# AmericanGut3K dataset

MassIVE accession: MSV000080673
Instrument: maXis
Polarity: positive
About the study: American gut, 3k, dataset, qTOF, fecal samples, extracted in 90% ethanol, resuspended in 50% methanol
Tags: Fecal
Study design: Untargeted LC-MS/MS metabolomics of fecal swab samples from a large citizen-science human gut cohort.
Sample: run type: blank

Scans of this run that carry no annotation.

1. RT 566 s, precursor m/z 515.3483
mz[80.9493] = 8,
mz[190.9056] = 11,
mz[256.2638] = 9,
mz[508.7650] = 8,
mz[512.5112] = 11,
mz[513.2445] = 13,
mz[513.3546] = 15,
mz[513.4064] = 8,
mz[513.5103] = 18,
mz[515.3527] = 100

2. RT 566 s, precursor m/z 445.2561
mz[117.0676] = 14,
mz[149.0394] = 12,
mz[227.1683] = 18,
mz[259.0049] = 11,
mz[304.2974] = 10,
mz[333.0821] = 14,
mz[399.2364] = 40,
mz[429.1541] = 14,
mz[443.2401] = 25,
mz[443.3362] = 100

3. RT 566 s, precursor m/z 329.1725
mz[104.9954] = 52,
mz[133.0484] = 41,
mz[137.0134] = 43,
mz[158.9200] = 37,
mz[162.9104] = 40,
mz[189.8653] = 37,
mz[191.0815] = 53,
mz[205.1071] = 36,
mz[244.8761] = 33,
mz[283.1483] = 100

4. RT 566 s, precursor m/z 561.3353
mz[80.9539] = 9,
mz[158.9575] = 9,
mz[282.2773] = 52,
mz[309.3230] = 19,
mz[310.3101] = 50,
mz[311.3226] = 10,
mz[393.1837] = 9,
mz[515.3300] = 35,
mz[559.3812] = 100,
mz[559.5150] = 54

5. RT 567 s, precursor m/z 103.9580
mz[90.9348] = 100

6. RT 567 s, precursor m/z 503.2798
mz[170.0243] = 6,
mz[199.1685] = 5,
mz[253.1807] = 5,
mz[445.3545] = 5,
mz[457.2850] = 7,
mz[458.3609] = 7,
mz[500.5121] = 7,
mz[501.3455] = 13,
mz[501.3756] = 15,
mz[503.2836] = 100

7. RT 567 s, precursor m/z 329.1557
mz[80.9485] = 7,
mz[98.9848] = 6,
mz[133.0873] = 17,
mz[145.0773] = 7,
mz[283.1477] = 6,
mz[286.1439] = 6,
mz[287.0211] = 7,
mz[308.2091] = 7,
mz[327.3467] = 7,
mz[329.1568] = 100

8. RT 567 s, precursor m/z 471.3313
mz[104.0096] = 6,
mz[158.0795] = 7,
mz[161.1351] = 6,
mz[170.9682] = 7,
mz[270.9557] = 7,
mz[428.2692] = 6,
mz[468.3153] = 11,
mz[469.2036] = 15,
mz[469.4160] = 8,
mz[471.3275] = 100

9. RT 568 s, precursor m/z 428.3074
mz[143.1046] = 28,
mz[194.9462] = 25,
mz[240.9682] = 22,
mz[248.0529] = 28,
mz[252.9627] = 35,
mz[280.0667] = 21,
mz[413.3290] = 29,
mz[426.2194] = 24,
mz[426.2678] = 22,
mz[428.3115] = 100

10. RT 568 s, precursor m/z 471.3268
mz[177.1594] = 7,
mz[178.9747] = 7,
mz[182.1540] = 6,
mz[184.8959] = 6,
mz[189.0952] = 7,
mz[323.1938] = 8,
mz[415.1708] = 7,
mz[468.4028] = 10,
mz[469.2323] = 6,
mz[471.3290] = 100

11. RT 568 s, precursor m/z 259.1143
mz[173.0708] = 21,
mz[189.1637] = 21,
mz[257.2682] = 17,
mz[259.1138] = 100

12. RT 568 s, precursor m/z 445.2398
mz[80.9495] = 5,
mz[139.1502] = 6,
mz[169.0086] = 5,
mz[341.1945] = 10,
mz[383.2910] = 5,
mz[399.2321] = 5,
mz[429.2908] = 7,
mz[443.2950] = 15,
mz[443.3342] = 35,
mz[445.2411] = 100

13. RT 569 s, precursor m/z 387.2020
mz[80.9481] = 5,
mz[219.0619] = 6,
mz[247.1255] = 4,
mz[251.1996] = 5,
mz[263.0625] = 7,
mz[341.1905] = 12,
mz[371.1995] = 6,
mz[385.2577] = 31,
mz[385.3562] = 5,
mz[387.1969] = 100

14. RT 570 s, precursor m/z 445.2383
mz[107.9665] = 7,
mz[149.0240] = 7,
mz[277.9218] = 7,
mz[327.1212] = 6,
mz[374.1717] = 6,
mz[386.7763] = 6,
mz[399.2446] = 9,
mz[443.2599] = 8,
mz[443.3369] = 61,
mz[445.2415] = 100

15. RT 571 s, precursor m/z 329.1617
mz[154.0560] = 37,
mz[157.1035] = 39,
mz[167.9987] = 46,
mz[189.0212] = 33,
mz[193.1917] = 61,
mz[248.1736] = 39,
mz[283.1534] = 100,
mz[284.1382] = 42,
mz[288.7786] = 39,
mz[306.9171] = 79

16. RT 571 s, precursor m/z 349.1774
mz[127.0683] = 78,
mz[135.1138] = 76,
mz[181.9521] = 73,
mz[187.0315] = 68,
mz[203.0302] = 86,
mz[220.0894] = 59,
mz[277.1529] = 92,
mz[291.2723] = 70,
mz[347.1275] = 100,
mz[347.1788] = 100

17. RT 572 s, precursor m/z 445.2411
mz[107.9655] = 4,
mz[140.0656] = 5,
mz[198.9985] = 6,
mz[341.1921] = 11,
mz[391.9256] = 5,
mz[399.2383] = 20,
mz[405.9214] = 5,
mz[428.2682] = 5,
mz[443.3311] = 32,
mz[445.2402] = 100

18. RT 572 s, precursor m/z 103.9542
mz[98.9504] = 100

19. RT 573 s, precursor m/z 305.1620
mz[87.0452] = 4,
mz[122.0968] = 5,
mz[176.9960] = 4,
mz[182.1229] = 8,
mz[191.8753] = 4,
mz[207.9870] = 4,
mz[244.1997] = 4,
mz[289.1270] = 6,
mz[303.1632] = 18,
mz[305.1578] = 100

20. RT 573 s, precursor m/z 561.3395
mz[281.3040] = 7,
mz[282.2804] = 19,
mz[309.3327] = 11,
mz[310.3080] = 17,
mz[327.3391] = 10,
mz[457.2697] = 7,
mz[492.9076] = 7,
mz[515.3193] = 17,
mz[559.3784] = 100,
mz[559.5212] = 39

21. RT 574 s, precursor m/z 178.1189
mz[91.0549] = 6,
mz[119.0472] = 20,
mz[150.1037] = 7,
mz[163.1378] = 11,
mz[178.1223] = 100

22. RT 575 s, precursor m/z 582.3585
mz[87.0409] = 22,
mz[173.1308] = 14,
mz[229.1452] = 17,
mz[248.8579] = 14,
mz[282.2774] = 24,
mz[365.1503] = 14,
mz[536.3595] = 13,
mz[579.3002] = 13,
mz[579.3621] = 19,
mz[582.3630] = 100

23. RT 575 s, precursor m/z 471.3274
mz[133.1013] = 6,
mz[201.0686] = 6,
mz[217.0286] = 7,
mz[339.0578] = 8,
mz[384.9718] = 7,
mz[451.3634] = 6,
mz[468.3618] = 7,
mz[468.4170] = 6,
mz[469.3825] = 7,
mz[471.3324] = 100

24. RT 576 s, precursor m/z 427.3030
mz[86.1029] = 5,
mz[162.2118] = 4,
mz[307.1118] = 4,
mz[361.1176] = 5,
mz[375.2043] = 4,
mz[387.9904] = 4,
mz[409.3830] = 4,
mz[424.3328] = 4,
mz[425.1585] = 4,
mz[427.3015] = 100

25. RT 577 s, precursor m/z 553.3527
mz[298.3466] = 10,
mz[550.6298] = 100,
mz[551.6305] = 57,
mz[553.3462] = 5

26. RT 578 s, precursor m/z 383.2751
mz[87.0458] = 14,
mz[100.0370] = 7,
mz[156.9872] = 7,
mz[158.9608] = 7,
mz[227.9526] = 6,
mz[338.3368] = 10,
mz[339.3486] = 7,
mz[381.1948] = 7,
mz[381.3273] = 7,
mz[383.2764] = 100

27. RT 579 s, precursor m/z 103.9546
mz[98.9512] = 100

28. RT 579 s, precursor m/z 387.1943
mz[109.0999] = 4,
mz[234.1118] = 4,
mz[241.0306] = 5,
mz[244.1196] = 4,
mz[269.2198] = 5,
mz[350.3142] = 6,
mz[371.2264] = 6,
mz[385.2547] = 15,
mz[385.2984] = 18,
mz[387.1999] = 100

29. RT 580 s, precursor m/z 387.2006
mz[169.8950] = 4,
mz[222.9702] = 4,
mz[329.0821] = 5,
mz[340.2970] = 4,
mz[341.1944] = 16,
mz[385.1785] = 5,
mz[385.2142] = 5,
mz[385.2578] = 32,
mz[385.2880] = 16,
mz[387.1974] = 100

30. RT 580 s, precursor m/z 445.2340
mz[190.9054] = 8,
mz[223.0060] = 11,
mz[265.0630] = 8,
mz[341.1920] = 8,
mz[399.2274] = 7,
mz[424.1892] = 11,
mz[443.2137] = 16,
mz[443.3027] = 38,
mz[443.3333] = 45,
mz[445.2375] = 100

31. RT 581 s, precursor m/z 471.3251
mz[123.0418] = 5,
mz[133.0271] = 5,
mz[173.0731] = 5,
mz[180.8729] = 5,
mz[215.1691] = 6,
mz[309.1345] = 6,
mz[468.4132] = 6,
mz[469.3141] = 9,
mz[469.4111] = 5,
mz[471.3316] = 100

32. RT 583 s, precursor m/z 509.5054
mz[89.0604] = 19,
mz[237.0681] = 10,
mz[254.2485] = 67,
mz[281.2962] = 22,
mz[282.2779] = 73,
mz[283.2803] = 26,
mz[299.3087] = 26,
mz[310.3069] = 13,
mz[507.3295] = 11,
mz[509.5069] = 100

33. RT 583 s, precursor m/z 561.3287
mz[281.2878] = 5,
mz[282.2807] = 7,
mz[309.3281] = 5,
mz[310.3107] = 13,
mz[469.3115] = 5,
mz[515.3037] = 4,
mz[558.3787] = 6,
mz[559.3817] = 69,
mz[559.5204] = 34,
mz[561.3225] = 100

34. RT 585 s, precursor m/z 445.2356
mz[101.0967] = 6,
mz[180.9677] = 5,
mz[183.0630] = 5,
mz[341.1917] = 8,
mz[374.3590] = 4,
mz[399.2413] = 11,
mz[443.2278] = 5,
mz[443.2591] = 4,
mz[443.3321] = 26,
mz[445.2406] = 100

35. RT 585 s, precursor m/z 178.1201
mz[119.0482] = 23,
mz[154.0278] = 4,
mz[159.1143] = 4,
mz[178.1225] = 100

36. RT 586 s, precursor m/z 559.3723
mz[87.0458] = 89,
mz[145.1004] = 90,
mz[203.1264] = 100,
mz[457.2725] = 81,
mz[473.7600] = 81,
mz[499.0278] = 70,
mz[515.3176] = 79,
mz[556.3772] = 86,
mz[557.3865] = 89,
mz[557.4327] = 75

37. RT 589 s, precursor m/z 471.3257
mz[90.9767] = 8,
mz[115.0853] = 7,
mz[212.2469] = 7,
mz[216.9312] = 8,
mz[237.0384] = 9,
mz[239.9756] = 7,
mz[247.0892] = 8,
mz[351.9551] = 8,
mz[435.1088] = 8,
mz[471.3297] = 100

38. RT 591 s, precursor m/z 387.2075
mz[80.9474] = 17,
mz[231.0416] = 16,
mz[317.9274] = 16,
mz[319.0076] = 17,
mz[341.2045] = 46,
mz[342.1926] = 15,
mz[371.2290] = 22,
mz[385.1402] = 17,
mz[385.2505] = 100,
mz[385.2931] = 88

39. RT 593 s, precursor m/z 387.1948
mz[131.0707] = 7,
mz[165.0151] = 6,
mz[251.1699] = 7,
mz[283.1514] = 7,
mz[341.1963] = 22,
mz[384.2127] = 5,
mz[385.2233] = 9,
mz[385.2561] = 27,
mz[385.2901] = 23,
mz[387.2005] = 100

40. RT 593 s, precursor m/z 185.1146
mz[95.0486] = 4,
mz[128.1072] = 6,
mz[161.9674] = 4,
mz[162.9810] = 5,
mz[162.9973] = 10,
mz[163.9909] = 4,
mz[173.9843] = 5,
mz[185.1165] = 100

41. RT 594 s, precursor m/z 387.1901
mz[80.9474] = 20,
mz[177.1121] = 22,
mz[184.9787] = 21,
mz[221.0772] = 23,
mz[231.0647] = 25,
mz[340.8345] = 22,
mz[384.1148] = 25,
mz[385.1906] = 48,
mz[385.2500] = 100,
mz[385.2908] = 70

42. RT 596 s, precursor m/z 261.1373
mz[90.9770] = 78,
mz[134.0268] = 68,
mz[147.1373] = 68,
mz[163.0297] = 87,
mz[191.9555] = 81,
mz[196.8503] = 62,
mz[201.9736] = 65,
mz[238.0479] = 73,
mz[258.7628] = 73,
mz[259.0690] = 100

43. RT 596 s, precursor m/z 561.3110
mz[198.9924] = 7,
mz[238.1651] = 8,
mz[282.2796] = 14,
mz[299.3051] = 8,
mz[310.3051] = 10,
mz[515.3245] = 14,
mz[516.3193] = 7,
mz[559.3804] = 100,
mz[559.4575] = 10,
mz[559.5195] = 32

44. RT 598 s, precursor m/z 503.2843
mz[149.1303] = 5,
mz[277.1403] = 5,
mz[316.9669] = 4,
mz[406.0328] = 4,
mz[457.2844] = 13,
mz[458.2809] = 9,
mz[499.3409] = 5,
mz[501.2940] = 6,
mz[501.3344] = 9,
mz[503.2831] = 100

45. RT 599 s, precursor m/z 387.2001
mz[252.8876] = 4,
mz[252.9701] = 3,
mz[304.9804] = 4,
mz[341.1939] = 15,
mz[342.2035] = 4,
mz[344.2009] = 4,
mz[371.2212] = 5,
mz[384.9589] = 4,
mz[385.2529] = 27,
mz[387.1997] = 100

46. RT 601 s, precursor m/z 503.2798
mz[207.9495] = 8,
mz[272.9807] = 7,
mz[295.0800] = 9,
mz[305.1388] = 8,
mz[437.1852] = 8,
mz[457.2867] = 29,
mz[501.3103] = 10,
mz[501.3393] = 9,
mz[501.3919] = 10,
mz[503.2844] = 100

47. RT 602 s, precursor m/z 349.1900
mz[145.0244] = 16,
mz[214.9892] = 15,
mz[229.8812] = 15,
mz[239.0095] = 15,
mz[268.0570] = 34,
mz[300.8820] = 23,
mz[309.0905] = 100,
mz[347.1322] = 17,
mz[347.1733] = 22,
mz[347.2060] = 23

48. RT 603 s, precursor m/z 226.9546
mz[90.9757] = 100,
mz[91.9778] = 5,
mz[107.9645] = 5,
mz[158.9634] = 30,
mz[182.1562] = 7,
mz[184.2068] = 16,
mz[185.1185] = 10,
mz[202.9698] = 6

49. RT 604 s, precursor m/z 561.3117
mz[119.0844] = 5,
mz[123.1209] = 10,
mz[282.2870] = 9,
mz[515.3214] = 10,
mz[558.1288] = 6,
mz[558.3745] = 6,
mz[559.3129] = 11,
mz[559.3849] = 100,
mz[559.5166] = 54,
mz[559.7734] = 7

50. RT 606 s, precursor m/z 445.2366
mz[104.9939] = 5,
mz[143.1102] = 5,
mz[184.9764] = 8,
mz[322.9506] = 5,
mz[341.1852] = 5,
mz[399.2372] = 11,
mz[400.2421] = 7,
mz[443.2982] = 21,
mz[443.3307] = 18,
mz[445.2412] = 100

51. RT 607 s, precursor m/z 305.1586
mz[119.9752] = 6,
mz[149.9517] = 8,
mz[171.9418] = 6,
mz[179.8841] = 8,
mz[215.0919] = 10,
mz[236.9906] = 5,
mz[247.1295] = 7,
mz[248.0431] = 7,
mz[303.1385] = 22,
mz[305.1581] = 100

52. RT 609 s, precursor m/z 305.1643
mz[82.0696] = 10,
mz[109.1165] = 9,
mz[168.0385] = 10,
mz[184.8878] = 8,
mz[264.9871] = 10,
mz[303.1342] = 12,
mz[303.1800] = 14,
mz[303.2046] = 9,
mz[303.3048] = 11,
mz[305.1599] = 100

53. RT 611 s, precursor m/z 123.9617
mz[100.9494] = 2,
mz[105.9549] = 1,
mz[109.1272] = 1,
mz[121.9616] = 1,
mz[123.9641] = 100

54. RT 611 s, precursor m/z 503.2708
mz[87.0446] = 16,
mz[233.0443] = 27,
mz[312.1236] = 25,
mz[399.2414] = 21,
mz[416.2262] = 17,
mz[438.2034] = 17,
mz[457.2917] = 36,
mz[459.2866] = 18,
mz[501.3333] = 20,
mz[501.3746] = 100

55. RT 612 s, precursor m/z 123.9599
mz[105.9529] = 36,
mz[108.9423] = 51,
mz[115.9708] = 45,
mz[121.9649] = 100

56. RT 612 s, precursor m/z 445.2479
mz[90.9745] = 54,
mz[158.9653] = 26,
mz[182.9955] = 26,
mz[341.1980] = 27,
mz[377.2314] = 27,
mz[399.2417] = 75,
mz[411.1729] = 25,
mz[443.1884] = 27,
mz[443.3026] = 95,
mz[443.3434] = 100

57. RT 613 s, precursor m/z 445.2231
mz[150.9989] = 21,
mz[175.0682] = 29,
mz[226.9540] = 30,
mz[252.9112] = 32,
mz[280.9028] = 24,
mz[341.7080] = 26,
mz[399.2336] = 93,
mz[400.2424] = 31,
mz[430.2490] = 23,
mz[443.3369] = 100

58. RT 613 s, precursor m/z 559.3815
mz[87.0449] = 11,
mz[203.1279] = 13,
mz[227.1878] = 6,
mz[457.2836] = 15,
mz[515.3194] = 15,
mz[556.3662] = 8,
mz[556.5810] = 10,
mz[557.3961] = 7,
mz[557.4423] = 10,
mz[559.3823] = 100

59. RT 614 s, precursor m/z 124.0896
mz[82.9378] = 14,
mz[100.9478] = 3,
mz[105.9530] = 7,
mz[109.0759] = 6,
mz[110.9457] = 6,
mz[124.0865] = 100

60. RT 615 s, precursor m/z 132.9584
mz[121.9657] = 100,
mz[123.9635] = 47

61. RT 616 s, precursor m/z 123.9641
mz[83.0613] = 1,
mz[85.1122] = 1,
mz[100.9482] = 1,
mz[105.8514] = 1,
mz[105.9519] = 2,
mz[111.0222] = 1,
mz[121.9651] = 2,
mz[123.9640] = 100

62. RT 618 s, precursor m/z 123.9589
mz[105.9578] = 99,
mz[121.9662] = 100

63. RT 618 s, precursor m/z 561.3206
mz[175.0360] = 5,
mz[204.1543] = 5,
mz[283.0101] = 5,
mz[457.2809] = 7,
mz[515.3210] = 9,
mz[531.3094] = 6,
mz[557.8398] = 5,
mz[559.3810] = 81,
mz[559.5143] = 40,
mz[561.3262] = 100

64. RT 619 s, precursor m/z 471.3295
mz[92.9806] = 5,
mz[198.0168] = 6,
mz[226.9551] = 5,
mz[298.0793] = 4,
mz[300.9807] = 5,
mz[337.2690] = 4,
mz[449.0734] = 5,
mz[468.3217] = 5,
mz[468.9815] = 6,
mz[471.3293] = 100

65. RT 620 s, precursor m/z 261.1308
mz[90.9763] = 5,
mz[118.0851] = 4,
mz[125.0307] = 5,
mz[243.0798] = 4,
mz[246.9768] = 5,
mz[247.9046] = 4,
mz[259.1122] = 7,
mz[259.1892] = 5,
mz[261.1328] = 100

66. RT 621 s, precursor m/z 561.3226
mz[182.8932] = 5,
mz[282.2824] = 6,
mz[394.3173] = 5,
mz[394.3660] = 5,
mz[411.2714] = 5,
mz[457.2812] = 5,
mz[515.3206] = 7,
mz[559.3781] = 74,
mz[559.5198] = 30,
mz[561.3305] = 100

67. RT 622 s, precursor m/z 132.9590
mz[121.9659] = 100,
mz[123.9641] = 47

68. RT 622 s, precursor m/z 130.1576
mz[88.1118] = 5,
mz[121.9661] = 100,
mz[130.1581] = 30

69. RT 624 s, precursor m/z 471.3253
mz[177.0134] = 5,
mz[245.1435] = 6,
mz[275.1581] = 7,
mz[354.9280] = 7,
mz[405.2389] = 5,
mz[432.7839] = 7,
mz[468.3545] = 6,
mz[469.3081] = 5,
mz[469.4073] = 8,
mz[471.3317] = 100

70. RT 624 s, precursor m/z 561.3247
mz[110.0333] = 4,
mz[177.1097] = 4,
mz[204.0234] = 4,
mz[386.9880] = 4,
mz[516.3273] = 3,
mz[521.0534] = 3,
mz[537.3665] = 4,
mz[559.3768] = 42,
mz[559.5128] = 29,
mz[561.3250] = 100

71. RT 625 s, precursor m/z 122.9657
mz[80.9392] = 30,
mz[103.9554] = 89,
mz[104.1392] = 39,
mz[105.9402] = 37,
mz[108.9468] = 100

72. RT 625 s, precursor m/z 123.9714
mz[82.9383] = 41,
mz[105.9528] = 100,
mz[120.9419] = 48,
mz[121.9674] = 59

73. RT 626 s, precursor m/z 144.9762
mz[121.9659] = 100,
mz[131.9615] = 64

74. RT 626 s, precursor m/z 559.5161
mz[87.0438] = 15,
mz[90.9764] = 12,
mz[116.0584] = 7,
mz[205.1119] = 7,
mz[222.9800] = 7,
mz[515.3245] = 31,
mz[551.3865] = 11,
mz[556.3528] = 12,
mz[557.3449] = 10,
mz[559.5231] = 100

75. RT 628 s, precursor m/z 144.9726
mz[121.9658] = 100,
mz[131.9614] = 67

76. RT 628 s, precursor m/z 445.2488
mz[242.9243] = 6,
mz[243.0086] = 7,
mz[258.9890] = 5,
mz[303.1652] = 7,
mz[399.2325] = 21,
mz[400.2395] = 14,
mz[429.2370] = 6,
mz[443.2984] = 18,
mz[443.3346] = 16,
mz[445.2427] = 100

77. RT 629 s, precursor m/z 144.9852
mz[121.9658] = 100,
mz[131.9615] = 63,
mz[144.9820] = 37

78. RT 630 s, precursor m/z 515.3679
mz[122.9315] = 73,
mz[133.0916] = 78,
mz[135.0040] = 71,
mz[231.1013] = 73,
mz[256.2639] = 100,
mz[265.1050] = 76,
mz[296.3033] = 83,
mz[453.2133] = 78,
mz[469.3137] = 76,
mz[513.3812] = 78
